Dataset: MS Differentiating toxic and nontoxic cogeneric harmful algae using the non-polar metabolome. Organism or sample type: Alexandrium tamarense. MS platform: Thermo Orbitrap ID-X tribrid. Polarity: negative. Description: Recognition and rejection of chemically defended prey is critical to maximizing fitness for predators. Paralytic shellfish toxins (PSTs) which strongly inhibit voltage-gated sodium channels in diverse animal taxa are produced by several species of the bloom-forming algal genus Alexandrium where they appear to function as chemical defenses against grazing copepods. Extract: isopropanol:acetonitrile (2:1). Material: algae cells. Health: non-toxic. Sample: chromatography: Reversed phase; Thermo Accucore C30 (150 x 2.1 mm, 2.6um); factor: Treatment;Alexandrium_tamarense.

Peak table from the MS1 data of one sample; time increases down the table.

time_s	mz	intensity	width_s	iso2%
51	355.131	4.2e5	8	-
51	491.162	3.7e5	8	-
51	487.175	3.4e5	7	-
51	773.339	3.2e5	8	-
51	493.159	2.5e5	6	-
51	777.326	2.4e5	8	-
51	543.134	2.3e5	8	-
51	439.111	2.3e5	7	-
51	405.169	2.3e5	8	-
51	727.334	2.2e5	8	-
51	733.318	1.9e5	8	-
51	515.120	1.9e5	7	-
51	761.295	1.8e5	8	-
51	725.317	1.8e5	4	-
51	509.172	1.8e5	8	-
51	341.074	1.3e5	3	-
51	539.183	1.1e5	7	-
51	407.103	4.9e5	7	-
51	243.124	4.5e5	7	-
51	343.139	4.5e5	8	-
51	405.192	3.3e5	9	-
51	715.326	3.3e5	6	45
51	390.141	3.3e5	8	-
51	535.152	3.3e5	8	-
51	352.140	3.1e5	7	-
51	229.091	3.0e5	5	-
51	323.150	2.9e5	15	-
51	545.131	2.9e5	6	-
51	173.435	2.9e5	16	-
51	417.132	2.8e5	8	-
51	469.201	2.6e5	6	-
51	775.355	2.6e5	8	-
51	779.305	2.6e5	7	-
51	443.185	2.5e5	8	-
51	447.143	2.5e5	7	-
51	399.158	2.4e5	7	-
51	339.145	2.3e5	9	-
51	367.140	2.2e5	7	-
51	577.242	2.2e5	7	-
51	223.098	2.2e5	9	-
51	395.127	2.1e5	4	-
51	333.134	2.1e5	10	-
51	347.126	2.0e5	7	-
51	165.022	2.0e5	9	-
51	711.339	2.0e5	8	-
51	379.176	2.0e5	9	-
51	433.200	1.9e5	7	-
51	663.354	1.9e5	4	-
51	537.149	1.9e5	7	-
51	604.334	1.8e5	4	-
51	461.195	1.8e5	7	-
51	355.176	1.8e5	8	-
51	499.125	1.8e5	6	-
51	243.756	1.7e5	6	-
51	379.140	1.7e5	9	-
51	353.137	1.7e5	5	-
51	521.173	1.7e5	6	-
51	463.211	1.6e5	7	-
51	281.140	1.6e5	9	-
51	695.344	1.6e5	9	-
51	437.182	1.5e5	8	-
51	465.146	1.5e5	6	-
51	397.151	1.4e5	5	-
51	407.171	1.4e5	10	-
51	241.758	1.4e5	3	-
51	365.119	1.4e5	3	-
51	437.159	1.4e5	4	-
51	483.224	1.3e5	7	-
51	415.190	1.3e5	6	-
51	769.295	1.3e5	3	-
51	323.082	1.2e5	3	-
51	764.314	1.2e5	5	-
51	453.168	1.2e5	6	-
51	435.180	1.2e5	8	-
52	423.135	4.1e5	7	-
52	363.121	3.5e5	9	-
52	421.164	3.1e5	7	-
52	395.171	2.8e5	7	-
52	461.151	2.7e5	9	-
52	263.129	2.6e5	13	-
52	757.381	2.5e5	7	-
52	497.335	2.3e5	8	-
52	249.114	2.2e5	8	-
52	409.179	2.2e5	7	-
52	405.156	2.0e5	9	-
52	291.101	2.0e5	4	-
52	375.139	1.9e5	8	-
52	463.175	1.9e5	6	-
52	377.137	1.9e5	7	-
52	729.305	1.9e5	6	-
52	317.116	1.8e5	7	-
52	303.033	1.8e5	6	-
52	761.331	1.7e5	3	-
52	321.134	1.7e5	9	-
52	421.143	1.6e5	6	-
52	209.834	1.6e5	9	-
52	697.315	1.6e5	7	-
52	529.136	1.5e5	7	-
52	475.211	1.5e5	6	-
52	359.144	1.4e5	7	-
